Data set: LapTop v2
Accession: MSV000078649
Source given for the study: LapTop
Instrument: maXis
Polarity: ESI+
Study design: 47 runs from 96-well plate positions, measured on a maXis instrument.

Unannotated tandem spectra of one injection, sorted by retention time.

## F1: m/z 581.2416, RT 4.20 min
[119.087, 83], [121.066, 83], [133.100, 91], [209.156, 84], [252.073, 82]
[323.090, 153], [327.127, 95], [335.175, 83], [345.168, 97], [463.262, 105]
[465.280, 148], [507.283, 84], [563.356, 92], [579.347, 999]

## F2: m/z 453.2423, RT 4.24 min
[96.964, 135], [145.101, 126], [163.123, 126], [168.074, 120], [170.075, 191]
[185.111, 137], [251.114, 122], [309.171, 126], [339.998, 122], [375.231, 122]
[387.224, 137], [433.259, 242], [434.262, 160], [451.266, 999]

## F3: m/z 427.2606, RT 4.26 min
[70.944, 463], [127.070, 404], [137.043, 404], [171.099, 433], [201.175, 419]
[211.096, 404], [213.126, 404], [217.075, 470], [217.148, 433], [263.954, 411]
[267.119, 419], [311.178, 455], [369.219, 426], [425.246, 999]

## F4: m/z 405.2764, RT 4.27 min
[91.054, 141], [97.102, 409], [107.085, 209], [125.097, 547], [153.091, 256]
[171.102, 759], [217.144, 672], [218.147, 186], [227.128, 695], [228.131, 257]
[245.140, 999], [246.133, 149], [369.225, 161], [387.238, 394]

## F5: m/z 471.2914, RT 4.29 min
[105.888, 190], [120.985, 167], [143.087, 238], [147.041, 249], [149.063, 283]
[158.120, 175], [189.120, 204], [193.125, 371], [261.109, 999], [262.120, 300]
[274.113, 232], [339.199, 192], [468.266, 175], [469.236, 275]

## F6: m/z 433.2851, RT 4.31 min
[107.049, 574], [107.084, 712], [111.044, 643], [117.074, 574], [166.107, 633]
[181.055, 999], [181.080, 633], [207.085, 732], [209.083, 603], [239.130, 960]
[289.140, 603], [377.229, 732], [417.257, 662], [417.300, 623]

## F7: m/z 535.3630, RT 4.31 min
[181.046, 246], [191.102, 254], [251.123, 276], [261.108, 241], [291.112, 219]
[291.156, 221], [293.168, 209], [379.209, 303], [393.180, 214], [435.259, 206]
[477.286, 400], [519.336, 482], [520.368, 219], [533.306, 999]

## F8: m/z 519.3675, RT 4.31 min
[237.153, 231], [261.111, 532], [275.158, 236], [303.120, 211], [311.142, 185]
[361.199, 197], [362.210, 250], [379.208, 187], [391.176, 199], [401.213, 192]
[404.219, 216], [419.237, 226], [461.249, 226], [517.277, 999]

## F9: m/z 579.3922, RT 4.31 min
[153.089, 121], [193.124, 115], [251.124, 156], [267.100, 125], [333.201, 121]
[363.211, 122], [365.199, 160], [377.222, 129], [393.221, 128], [465.274, 160]
[523.331, 163], [561.336, 161], [563.349, 116], [577.335, 999]

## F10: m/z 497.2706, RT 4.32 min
[125.093, 312], [147.118, 199], [173.128, 223], [191.111, 264], [259.096, 306]
[261.109, 999], [262.112, 230], [431.233, 203], [437.181, 230], [453.164, 196]
[476.268, 285], [495.256, 295], [495.295, 433], [495.336, 391]

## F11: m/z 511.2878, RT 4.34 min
[103.051, 419], [107.090, 395], [121.101, 389], [159.120, 419], [171.114, 395]
[183.100, 500], [189.052, 518], [275.162, 469], [275.194, 506], [305.128, 376]
[331.186, 573], [491.305, 438], [509.231, 703], [509.298, 999]

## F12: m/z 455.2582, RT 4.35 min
[107.083, 145], [125.096, 113], [143.087, 137], [171.101, 170], [177.056, 120]
[195.090, 111], [211.094, 455], [212.096, 124], [245.144, 383], [267.122, 999]
[268.122, 127], [269.131, 105], [453.229, 130], [453.268, 146]

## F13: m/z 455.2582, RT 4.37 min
[107.086, 260], [125.095, 223], [147.126, 185], [171.101, 465], [211.094, 560]
[218.075, 181], [229.154, 176], [245.059, 192], [245.138, 265], [267.123, 999]
[268.125, 234], [383.164, 170], [452.267, 183], [453.278, 240]

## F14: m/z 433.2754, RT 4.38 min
[97.100, 302], [105.071, 154], [107.086, 464], [109.100, 218], [125.097, 218]
[171.101, 773], [173.101, 165], [189.114, 174], [227.129, 999], [228.129, 142]
[245.139, 683], [333.205, 197], [397.218, 245], [431.230, 182]

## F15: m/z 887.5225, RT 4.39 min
[125.060, 94], [159.118, 102], [173.097, 129], [177.055, 101], [183.119, 149]
[245.141, 130], [289.196, 103], [396.245, 96], [409.238, 95], [451.263, 130]
[455.227, 999], [456.229, 239], [473.291, 138], [701.406, 131]

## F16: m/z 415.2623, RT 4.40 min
[105.068, 149], [107.085, 210], [125.095, 573], [137.097, 142], [167.074, 135]
[171.103, 526], [172.107, 186], [190.120, 221], [209.046, 205], [227.128, 999]
[228.141, 277], [262.099, 142], [264.251, 142], [397.223, 140]

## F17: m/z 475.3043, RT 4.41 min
[121.067, 384], [131.046, 470], [147.125, 593], [150.100, 438], [173.142, 347]
[188.083, 379], [188.110, 379], [227.056, 395], [237.095, 449], [259.097, 748]
[261.112, 999], [293.169, 523], [457.260, 379], [459.259, 812]

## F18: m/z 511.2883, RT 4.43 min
[110.037, 280], [145.103, 297], [162.098, 285], [196.108, 280], [205.126, 353]
[211.074, 285], [223.137, 370], [267.119, 999], [298.777, 276], [307.188, 289]
[323.145, 757], [333.201, 280], [479.311, 323], [509.303, 599]

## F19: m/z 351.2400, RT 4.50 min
[48.033, 362], [91.055, 427], [123.083, 391], [135.051, 449], [135.079, 398]
[150.080, 362], [156.090, 420], [163.070, 384], [171.123, 391], [182.082, 355]
[191.144, 391], [241.087, 449], [244.203, 377], [349.196, 999]

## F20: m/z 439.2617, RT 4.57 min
[119.087, 255], [145.100, 206], [163.079, 258], [209.115, 226], [236.068, 194]
[268.134, 194], [278.234, 191], [315.193, 168], [377.263, 171], [379.232, 185]
[436.276, 999], [437.203, 206], [437.277, 408], [439.268, 263]

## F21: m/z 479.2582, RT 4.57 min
[105.071, 405], [119.090, 320], [145.099, 515], [167.106, 415], [177.091, 390]
[191.102, 355], [249.139, 510], [250.074, 350], [267.153, 510], [287.154, 420]
[307.144, 390], [361.209, 420], [434.302, 410], [477.280, 999]

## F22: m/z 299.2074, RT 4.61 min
[102.044, 140], [105.083, 138], [107.046, 140], [111.043, 145], [153.096, 176]
[161.094, 140], [163.010, 174], [180.104, 143], [183.177, 156], [194.141, 143]
[195.187, 153], [209.103, 145], [223.131, 138], [240.232, 999]

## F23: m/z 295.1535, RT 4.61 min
[91.051, 87], [105.032, 218], [107.049, 122], [116.066, 83], [143.082, 80]
[144.059, 84], [173.102, 95], [174.144, 94], [194.076, 161], [210.068, 115]
[211.076, 999], [212.080, 120], [212.122, 76], [213.082, 77]

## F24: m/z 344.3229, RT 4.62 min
[70.017, 127], [105.034, 180], [105.073, 116], [129.073, 142], [131.082, 118]
[133.105, 136], [158.077, 125], [169.898, 120], [173.115, 129], [183.175, 169]
[240.232, 999], [241.235, 247], [305.128, 120], [342.341, 127]

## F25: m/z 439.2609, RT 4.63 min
[105.072, 277], [125.095, 197], [151.076, 203], [161.127, 184], [163.107, 226]
[187.118, 200], [198.000, 187], [225.911, 190], [263.175, 193], [266.174, 190]
[401.196, 187], [436.274, 999], [437.257, 345], [437.286, 422]

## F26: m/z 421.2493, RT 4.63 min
[161.064, 83], [206.098, 95], [211.088, 118], [233.113, 128], [255.156, 93]
[319.156, 127], [319.191, 93], [321.173, 83], [349.208, 86], [361.240, 193]
[403.314, 98], [414.950, 90], [419.240, 999], [421.250, 509]

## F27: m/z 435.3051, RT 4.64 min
[133.066, 151], [161.095, 202], [167.113, 158], [175.114, 149], [249.145, 204]
[293.166, 187], [309.160, 158], [319.188, 161], [336.180, 300], [377.226, 197]
[391.244, 185], [417.264, 418], [418.259, 163], [433.256, 999]

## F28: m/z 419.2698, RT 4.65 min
[98.038, 260], [125.095, 327], [144.087, 260], [195.133, 302], [215.124, 260]
[227.130, 306], [233.118, 781], [250.102, 310], [361.236, 277], [375.242, 289]
[399.227, 386], [401.222, 273], [417.225, 504], [417.254, 999]

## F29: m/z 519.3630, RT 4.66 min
[125.093, 164], [153.084, 179], [161.132, 162], [195.099, 183], [211.073, 204]
[251.117, 194], [277.150, 267], [305.133, 170], [317.174, 175], [333.168, 156]
[459.322, 189], [501.323, 189], [503.327, 208], [517.309, 999]

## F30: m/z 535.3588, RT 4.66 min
[163.109, 200], [184.075, 688], [193.124, 255], [249.151, 178], [291.157, 187]
[309.171, 259], [335.181, 418], [377.206, 180], [393.219, 227], [419.239, 630]
[420.242, 232], [477.283, 184], [518.320, 242], [533.311, 999]

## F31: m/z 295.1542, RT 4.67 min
[115.053, 133], [128.062, 273], [129.070, 125], [152.060, 161], [153.070, 400]
[154.076, 246], [155.085, 315], [165.070, 573], [168.058, 445], [181.064, 118]
[183.080, 371], [193.064, 165], [211.076, 999], [212.078, 205]

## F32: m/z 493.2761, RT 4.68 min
[107.083, 270], [119.086, 229], [121.098, 242], [143.089, 261], [149.094, 239]
[159.113, 295], [210.121, 251], [245.139, 261], [249.108, 999], [289.139, 245]
[305.137, 861], [379.206, 261], [433.211, 245], [491.292, 851]

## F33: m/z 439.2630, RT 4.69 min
[95.020, 562], [119.085, 958], [131.081, 958], [139.057, 687], [140.060, 604]
[145.120, 614], [199.110, 593], [230.056, 614], [273.185, 604], [307.167, 583]
[339.151, 604], [379.115, 562], [436.275, 968], [437.234, 999]

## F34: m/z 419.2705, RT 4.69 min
[109.034, 384], [123.087, 299], [145.102, 353], [148.116, 454], [186.084, 315]
[230.145, 454], [231.072, 299], [245.138, 433], [319.145, 502], [361.236, 566]
[389.222, 304], [403.259, 337], [417.223, 999], [417.262, 929]

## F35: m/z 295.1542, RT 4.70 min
[115.054, 477], [116.061, 174], [127.052, 202], [128.062, 297], [129.069, 512]
[153.070, 617], [154.076, 301], [155.084, 315], [165.070, 726], [168.056, 444]
[181.066, 334], [183.080, 630], [211.076, 999], [212.080, 238]

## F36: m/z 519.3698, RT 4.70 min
[149.098, 296], [151.107, 302], [167.107, 333], [291.189, 379], [335.226, 379]
[363.207, 255], [401.216, 308], [403.215, 296], [419.241, 435], [461.285, 491]
[501.319, 355], [503.330, 454], [505.326, 249], [517.309, 999]

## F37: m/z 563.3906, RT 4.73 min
[227.127, 263], [323.178, 230], [335.185, 166], [335.216, 193], [361.202, 196]
[363.214, 205], [387.212, 169], [415.230, 188], [445.254, 224], [447.264, 383]
[448.277, 219], [449.277, 213], [545.339, 285], [561.338, 999]

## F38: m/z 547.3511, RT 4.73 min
[107.084, 253], [139.075, 285], [153.087, 226], [157.086, 339], [189.125, 220]
[227.126, 314], [279.150, 260], [333.169, 337], [335.181, 222], [341.185, 264]
[434.252, 239], [529.351, 245], [545.339, 628], [547.357, 999]

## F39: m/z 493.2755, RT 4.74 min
[105.069, 479], [107.049, 469], [107.084, 577], [119.082, 402], [141.098, 402]
[163.074, 417], [175.110, 458], [205.123, 417], [211.095, 443], [305.134, 402]
[357.213, 355], [419.277, 556], [491.267, 654], [491.306, 999]

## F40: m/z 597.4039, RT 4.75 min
[107.085, 161], [183.133, 163], [227.118, 172], [279.156, 165], [349.208, 227]
[353.229, 577], [379.216, 419], [409.258, 616], [410.253, 241], [439.222, 178]
[580.360, 167], [594.351, 194], [595.279, 203], [595.346, 999]

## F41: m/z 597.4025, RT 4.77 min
[100.083, 278], [137.095, 260], [153.091, 248], [193.117, 263], [249.109, 238]
[267.164, 359], [293.166, 257], [309.168, 238], [353.229, 346], [379.208, 297]
[409.258, 414], [437.248, 266], [594.322, 328], [595.338, 999]

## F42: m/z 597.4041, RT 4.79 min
[135.077, 398], [169.117, 323], [227.131, 473], [249.112, 381], [249.147, 381]
[339.212, 369], [353.192, 348], [353.232, 580], [379.207, 456], [409.249, 713]
[579.355, 568], [594.359, 415], [595.289, 473], [595.336, 999]

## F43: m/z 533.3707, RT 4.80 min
[124.996, 272], [171.103, 304], [184.073, 999], [184.099, 304], [191.105, 343]
[251.120, 272], [267.149, 275], [275.164, 275], [286.110, 294], [391.200, 314]
[419.242, 304], [531.283, 388], [531.348, 543], [533.369, 621]

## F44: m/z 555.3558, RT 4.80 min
[107.086, 999], [125.096, 470], [129.071, 823], [147.118, 506], [149.093, 852]
[149.132, 511], [165.091, 564], [167.107, 482], [227.133, 494], [245.138, 517]
[277.216, 635], [291.198, 623], [303.120, 541], [553.329, 647]

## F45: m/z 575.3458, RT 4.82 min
[125.096, 549], [139.073, 327], [157.086, 368], [171.104, 549], [191.108, 294]
[213.112, 999], [227.128, 809], [228.131, 291], [335.214, 505], [383.208, 337]
[387.199, 397], [461.255, 310], [539.282, 373], [573.316, 299]

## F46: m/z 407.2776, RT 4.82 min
[101.058, 138], [108.052, 125], [121.039, 999], [139.043, 125], [147.034, 127]
[185.092, 186], [205.123, 170], [205.193, 147], [207.110, 127], [237.083, 122]
[249.144, 174], [389.241, 428], [390.256, 184], [405.226, 179]

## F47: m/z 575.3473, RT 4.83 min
[125.098, 352], [139.074, 188], [157.086, 214], [171.102, 387], [213.111, 283]
[227.126, 999], [228.125, 202], [245.140, 194], [335.186, 185], [369.192, 263]
[387.203, 188], [397.222, 202], [557.313, 194], [573.304, 241]

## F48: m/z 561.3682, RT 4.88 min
[107.086, 384], [125.097, 939], [157.086, 430], [171.104, 683], [213.112, 608]
[227.128, 999], [355.206, 559], [363.212, 411], [373.223, 671], [383.209, 307]
[387.238, 316], [421.252, 308], [543.321, 570], [559.322, 366]

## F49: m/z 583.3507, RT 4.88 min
[125.094, 468], [135.080, 281], [171.100, 297], [183.104, 313], [211.093, 266]
[227.060, 325], [227.124, 303], [393.132, 300], [395.205, 901], [409.221, 961]
[423.198, 708], [437.221, 284], [580.342, 515], [581.326, 999]

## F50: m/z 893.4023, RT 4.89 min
[123.041, 97], [137.061, 565], [145.027, 608], [145.064, 129], [146.032, 113]
[163.076, 117], [175.074, 173], [177.055, 999], [178.059, 155], [201.053, 106]
[215.107, 98], [337.109, 99], [349.197, 101], [440.232, 101]

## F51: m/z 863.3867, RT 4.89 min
[125.099, 140], [137.059, 243], [143.086, 135], [145.030, 288], [151.078, 119]
[161.097, 150], [177.055, 999], [183.117, 134], [189.094, 158], [219.070, 141]
[316.278, 180], [531.265, 122], [859.520, 135], [861.496, 206]

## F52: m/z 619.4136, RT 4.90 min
[125.095, 220], [147.089, 211], [193.118, 245], [249.150, 174], [252.126, 178]
[291.153, 307], [309.212, 180], [361.233, 191], [378.218, 200], [393.221, 189]
[419.236, 174], [503.298, 374], [603.394, 416], [617.367, 999]

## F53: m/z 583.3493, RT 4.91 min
[109.062, 336], [161.092, 308], [163.109, 347], [227.128, 542], [228.128, 259]
[235.090, 273], [277.193, 319], [323.183, 336], [395.203, 485], [396.194, 269]
[409.219, 283], [410.224, 262], [437.212, 326], [581.338, 999]

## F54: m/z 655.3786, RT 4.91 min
[95.047, 191], [125.099, 263], [145.100, 247], [163.112, 209], [191.104, 196]
[227.127, 185], [267.118, 403], [347.183, 194], [409.220, 187], [437.219, 347]
[455.228, 385], [467.223, 320], [609.327, 205], [653.351, 999]

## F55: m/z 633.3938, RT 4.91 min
[97.101, 318], [107.084, 386], [125.097, 480], [155.107, 292], [171.100, 999]
[173.096, 446], [227.127, 887], [331.186, 350], [399.237, 300], [419.241, 517]
[427.235, 313], [445.244, 415], [631.338, 488], [631.424, 423]

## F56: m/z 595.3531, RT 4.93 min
[107.085, 457], [163.071, 827], [187.112, 425], [209.078, 606], [227.129, 393]
[231.146, 375], [249.114, 380], [251.125, 425], [291.159, 425], [351.211, 407]
[435.202, 425], [435.234, 778], [593.329, 999], [593.374, 493]

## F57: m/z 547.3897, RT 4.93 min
[107.085, 607], [145.097, 395], [153.090, 488], [171.101, 682], [193.124, 443]
[227.129, 597], [245.135, 508], [249.144, 437], [359.241, 378], [369.230, 392]
[387.237, 614], [433.251, 378], [531.368, 467], [545.342, 999]

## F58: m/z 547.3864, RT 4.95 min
[125.096, 541], [131.083, 233], [153.090, 276], [171.102, 728], [191.105, 260]
[217.145, 589], [275.131, 241], [359.241, 225], [369.227, 311], [387.238, 766]
[449.252, 214], [531.364, 222], [544.338, 211], [545.342, 999]

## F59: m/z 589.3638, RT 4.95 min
[111.080, 160], [125.096, 404], [153.091, 240], [157.085, 287], [171.102, 443]
[213.112, 414], [227.128, 999], [245.139, 215], [365.195, 198], [383.205, 421]
[397.224, 160], [401.217, 576], [402.219, 222], [415.233, 308]

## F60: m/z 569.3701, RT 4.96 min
[123.082, 393], [125.095, 362], [147.082, 292], [171.102, 353], [227.129, 408]
[231.141, 256], [261.108, 259], [293.205, 292], [351.188, 265], [409.220, 615]
[413.226, 338], [566.369, 387], [567.276, 350], [567.347, 999]

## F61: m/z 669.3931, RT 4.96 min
[109.101, 345], [125.094, 773], [157.108, 387], [211.091, 356], [223.136, 410]
[251.133, 532], [367.207, 318], [393.222, 360], [437.216, 525], [483.268, 306]
[493.235, 501], [591.342, 348], [667.329, 999], [667.397, 812]

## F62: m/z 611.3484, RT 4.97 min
[107.087, 155], [125.095, 222], [197.078, 234], [211.094, 547], [227.129, 224]
[293.204, 113], [307.153, 116], [401.220, 189], [423.199, 999], [424.200, 199]
[437.212, 528], [438.219, 136], [608.388, 127], [609.328, 175]

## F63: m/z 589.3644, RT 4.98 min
[97.101, 153], [125.096, 319], [139.077, 325], [157.085, 281], [171.102, 639]
[213.113, 392], [227.129, 999], [228.129, 273], [383.208, 403], [384.209, 163]
[397.218, 204], [401.220, 371], [415.233, 209], [571.305, 175]

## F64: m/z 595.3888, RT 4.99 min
[93.072, 529], [139.075, 500], [147.118, 460], [245.136, 529], [265.152, 485]
[339.172, 475], [351.214, 633], [352.215, 999], [377.222, 470], [407.236, 667]
[479.269, 420], [495.245, 465], [592.365, 732], [593.328, 747]

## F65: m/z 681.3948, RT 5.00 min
[123.079, 382], [135.118, 356], [171.109, 389], [184.075, 520], [229.109, 303]
[267.113, 580], [341.165, 333], [375.225, 348], [425.245, 295], [437.213, 580]
[437.243, 356], [567.334, 299], [679.334, 516], [679.457, 999]

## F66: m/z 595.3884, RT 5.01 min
[163.114, 291], [171.103, 366], [211.094, 349], [267.123, 317], [353.226, 304]
[377.187, 395], [379.206, 504], [407.235, 669], [409.216, 294], [409.283, 285]
[495.252, 414], [592.360, 462], [593.327, 999], [593.371, 644]

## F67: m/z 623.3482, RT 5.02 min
[107.086, 172], [123.077, 172], [125.097, 195], [135.044, 220], [209.079, 820]
[210.084, 168], [211.091, 236], [283.155, 170], [413.214, 174], [435.198, 999]
[437.215, 585], [620.390, 401], [621.316, 304], [621.393, 628]

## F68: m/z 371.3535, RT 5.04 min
[109.101, 35], [211.206, 44], [268.263, 999], [269.267, 169]

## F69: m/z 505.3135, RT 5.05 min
[128.108, 75], [155.086, 71], [191.105, 95], [217.082, 69], [223.125, 112]
[317.171, 999], [318.175, 167], [319.192, 177], [364.225, 73], [433.259, 120]
[485.331, 71], [487.332, 128], [503.295, 656], [503.334, 288]

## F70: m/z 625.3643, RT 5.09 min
[125.095, 113], [163.116, 46], [171.101, 199], [189.109, 45], [211.094, 329]
[227.125, 174], [227.151, 61], [245.137, 54], [259.170, 45], [415.232, 100]
[437.213, 999], [438.218, 262], [439.224, 58], [623.372, 101]

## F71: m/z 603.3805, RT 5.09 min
[97.100, 105], [125.096, 368], [153.092, 221], [171.102, 414], [227.128, 999]
[228.131, 145], [245.138, 118], [397.222, 315], [398.223, 131], [415.232, 489]
[416.234, 112], [567.319, 113], [585.326, 108], [603.387, 139]

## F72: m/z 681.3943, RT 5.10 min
[123.043, 530], [145.029, 361], [184.074, 661], [211.096, 407], [257.157, 350]
[262.224, 361], [267.119, 450], [333.202, 350], [437.215, 519], [455.215, 350]
[493.240, 530], [494.255, 434], [679.331, 945], [679.385, 999]

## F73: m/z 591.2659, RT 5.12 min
[103.053, 349], [122.036, 322], [137.062, 772], [171.100, 315], [175.074, 366]
[204.116, 308], [205.049, 593], [267.160, 288], [349.195, 291], [377.183, 444]
[433.220, 359], [588.322, 311], [589.339, 999], [589.356, 708]

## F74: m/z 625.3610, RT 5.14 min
[105.068, 129], [109.098, 150], [171.101, 215], [209.084, 164], [211.094, 486]
[227.130, 412], [309.192, 134], [353.214, 140], [354.194, 129], [415.230, 184]
[437.215, 999], [438.231, 196], [622.398, 141], [623.337, 186]

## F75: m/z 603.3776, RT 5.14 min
[97.101, 434], [125.097, 810], [153.089, 309], [159.117, 219], [171.102, 563]
[227.129, 999], [245.140, 247], [397.218, 806], [415.235, 429], [567.315, 213]
[601.341, 470], [601.354, 429], [601.368, 236], [603.386, 846]

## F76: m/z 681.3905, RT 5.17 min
[107.045, 440], [125.097, 361], [161.094, 643], [173.134, 393], [179.101, 504]
[184.078, 559], [229.118, 370], [267.118, 537], [299.154, 490], [335.222, 430]
[337.233, 370], [381.231, 440], [493.241, 624], [679.370, 999]

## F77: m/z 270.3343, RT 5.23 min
[90.094, 350], [117.990, 281], [119.098, 276], [129.071, 385], [148.121, 276]
[151.008, 299], [156.176, 299], [158.192, 999], [159.194, 442], [193.164, 327]
[203.855, 316], [211.058, 327], [235.107, 287], [266.233, 287]

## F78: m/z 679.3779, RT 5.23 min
[97.099, 302], [125.098, 261], [133.101, 255], [135.116, 261], [157.101, 344]
[175.109, 252], [193.121, 290], [211.094, 353], [227.128, 491], [435.254, 334]
[437.216, 917], [491.223, 999], [492.226, 258], [677.395, 441]

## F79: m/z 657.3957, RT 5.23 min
[107.085, 307], [109.064, 227], [125.096, 391], [135.076, 280], [143.104, 229]
[171.102, 468], [179.105, 244], [227.128, 999], [291.188, 241], [397.228, 222]
[415.232, 381], [430.251, 253], [469.242, 533], [655.370, 297]

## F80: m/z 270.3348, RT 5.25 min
[93.070, 152], [98.871, 165], [105.073, 152], [126.869, 165], [142.115, 162]
[146.131, 152], [156.098, 165], [156.176, 204], [158.085, 181], [158.190, 999]
[166.082, 185], [187.047, 204], [199.073, 165], [200.000, 152]

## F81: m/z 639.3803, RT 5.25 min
[121.099, 207], [161.100, 219], [183.135, 248], [208.127, 209], [225.110, 325]
[227.126, 379], [241.143, 310], [257.152, 192], [307.172, 214], [308.207, 192]
[437.210, 440], [451.227, 999], [452.227, 453], [637.346, 369]

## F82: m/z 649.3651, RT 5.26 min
[131.086, 459], [145.108, 395], [179.137, 387], [249.109, 999], [267.113, 387]
[279.168, 391], [291.165, 378], [335.213, 510], [365.184, 378], [403.205, 421]
[463.217, 425], [475.237, 663], [647.362, 544], [647.407, 599]

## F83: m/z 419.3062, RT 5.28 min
[109.062, 342], [112.076, 375], [122.085, 322], [164.938, 348], [171.073, 552]
[193.125, 362], [210.183, 335], [225.085, 348], [277.157, 329], [286.117, 342]
[355.220, 329], [400.344, 401], [401.270, 493], [417.267, 999]

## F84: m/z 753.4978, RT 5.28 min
[125.096, 424], [147.115, 553], [157.081, 508], [171.106, 709], [207.110, 648]
[211.087, 452], [227.129, 625], [301.179, 502], [307.195, 419], [351.213, 514]
[382.239, 424], [679.465, 486], [751.422, 999], [751.468, 955]

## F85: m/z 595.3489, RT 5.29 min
[105.075, 270], [121.099, 446], [125.096, 442], [137.062, 390], [283.153, 300]
[312.143, 317], [325.163, 287], [349.190, 463], [405.228, 339], [421.219, 446]
[581.354, 317], [592.359, 309], [593.333, 999], [593.396, 274]

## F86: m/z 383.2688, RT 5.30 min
[59.045, 160], [105.067, 241], [108.017, 132], [150.986, 129], [153.020, 180]
[165.092, 999], [165.125, 233], [177.099, 129], [190.090, 147], [245.190, 132]
[285.186, 162], [291.192, 150], [350.253, 134], [381.264, 129]

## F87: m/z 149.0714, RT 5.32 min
[78.983, 38], [79.059, 31], [92.874, 41], [105.006, 40], [105.033, 999]
[106.038, 141], [107.045, 36], [142.930, 51]

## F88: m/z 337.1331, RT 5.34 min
[63.950, 520], [105.034, 530], [106.033, 734], [120.103, 520], [149.059, 530]
[153.057, 601], [160.991, 938], [161.994, 999], [165.040, 520], [194.117, 520]
[197.011, 632], [208.133, 510], [293.215, 540], [293.249, 632]

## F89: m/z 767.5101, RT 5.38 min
[125.099, 203], [171.100, 377], [177.130, 210], [183.103, 210], [227.128, 266]
[245.134, 206], [351.188, 238], [353.229, 460], [411.239, 231], [437.214, 326]
[579.344, 999], [580.351, 280], [763.439, 206], [765.426, 504]

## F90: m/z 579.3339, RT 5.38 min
[193.121, 179], [227.125, 162], [245.135, 166], [267.159, 344], [283.161, 188]
[337.108, 999], [338.108, 280], [351.227, 152], [363.213, 219], [409.209, 181]
[424.234, 160], [547.348, 160], [577.327, 474], [577.348, 382]

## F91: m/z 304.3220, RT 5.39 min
[48.006, 69], [56.088, 60], [69.964, 54], [73.000, 56], [74.917, 61]
[91.055, 637], [92.057, 80], [105.030, 58], [107.048, 59], [119.090, 58]
[133.822, 66], [141.065, 55], [212.238, 999], [213.243, 179]
